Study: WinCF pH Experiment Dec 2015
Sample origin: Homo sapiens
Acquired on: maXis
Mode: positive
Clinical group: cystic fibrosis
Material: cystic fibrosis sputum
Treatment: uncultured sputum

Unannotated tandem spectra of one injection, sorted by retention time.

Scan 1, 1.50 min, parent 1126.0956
146.0610 103
188.0696 466
188.0965 83
189.0735 166
205.0968 999
205.1461 77
206.0984 212
227.0755 50
445.2376 54
534.2110 48
578.6033 47
617.4103 63
851.0458 52
921.9973 98
1007.1268 65
1053.5573 56
1057.8137 59
1102.0171 50

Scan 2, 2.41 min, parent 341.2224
93.0457 288
110.0716 999
113.0915 199
115.0873 227
129.1005 551
159.1092 288
212.1464 364
226.1405 224
236.1779 193
240.1734 215
249.1291 218
263.1864 518
266.1205 196
280.1626 271
284.6859 417
297.1933 291
311.0687 196
336.2449 196

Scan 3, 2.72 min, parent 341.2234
93.0455 69
110.0719 999
129.1048 158
129.1415 71
175.1423 74
185.1262 181
212.1427 83
227.1385 105
229.1523 148
235.1462 77
263.1833 119
274.2119 79
276.1656 219
278.1262 66
280.1649 142
285.1901 122
297.1932 118
309.7063 73

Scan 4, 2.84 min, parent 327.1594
103.0571 145
119.0482 176
120.0792 162
129.1016 999
136.0754 237
163.1158 145
187.1081 216
195.0795 227
213.0206 143
222.7957 185
226.1587 183
229.1528 220
240.1352 139
241.9955 153
244.1641 289
245.1258 151
276.1507 181
285.2808 334

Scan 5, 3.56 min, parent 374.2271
102.0559 457
110.0705 402
113.0688 222
120.0804 700
129.0657 377
129.1019 493
131.1169 229
132.1042 490
136.0746 268
141.0635 318
183.1142 180
197.1272 877
201.1225 254
215.1380 999
242.1461 254
263.1369 178
286.0946 197
298.1933 180

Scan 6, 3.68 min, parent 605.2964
120.0813 84
183.1113 75
200.1375 386
201.1216 116
219.1478 124
228.1341 321
229.1169 395
230.0762 328
230.1182 81
247.1383 112
286.1358 75
315.1668 82
343.1589 999
344.1587 181
361.1754 80
363.1356 90
428.2463 163
456.2442 75

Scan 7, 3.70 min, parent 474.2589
120.0811 258
132.0997 233
197.1288 230
199.1805 293
201.1234 999
202.1212 315
203.0621 256
227.1725 253
229.1168 699
229.1553 555
231.0589 538
231.0947 249
245.1861 304
246.1413 620
247.1258 371
298.1371 265
344.1432 394
410.2290 232

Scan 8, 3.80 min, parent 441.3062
96.0528 156
110.0738 158
112.0916 164
120.0806 132
126.0548 160
129.1010 144
132.1032 151
136.0743 160
146.0647 123
185.1636 256
187.1435 124
199.1072 188
199.1789 250
215.1373 961
216.1423 134
229.1530 999
230.1558 147
324.6917 125

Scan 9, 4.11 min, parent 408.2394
104.0537 292
118.0875 279
120.0821 206
129.1020 999
130.1054 130
132.1010 270
136.0775 110
155.0810 185
183.1467 227
186.1237 132
197.1615 142
211.1392 167
215.1377 117
229.1552 182
263.1370 112
326.1697 963
327.1728 152
351.6971 112

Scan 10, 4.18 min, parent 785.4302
91.0583 142
185.1636 148
229.1509 260
233.1623 220
290.1134 169
313.1512 136
318.1796 138
338.1109 136
382.2489 181
388.0970 264
391.1302 136
481.3133 183
488.1145 163
503.2192 142
533.2145 140
572.2090 210
648.2903 154
785.4296 999

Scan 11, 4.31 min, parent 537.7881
147.1115 58
159.0742 41
183.1107 39
187.1416 39
201.1219 999
202.1251 137
229.1170 480
230.1190 51
260.1969 40
284.1576 62
302.1657 35
330.1620 100
331.2308 55
414.7222 62
423.7320 70
424.2347 38
528.7843 78
529.2846 55

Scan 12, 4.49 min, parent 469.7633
120.0808 999
121.0836 227
129.1016 346
132.0772 197
132.1015 562
146.1208 187
166.0840 282
182.0834 185
187.1418 244
197.1237 180
228.1382 232
229.1530 202
245.1841 389
263.1312 185
270.1889 246
280.1277 182
352.1123 185
356.2205 193
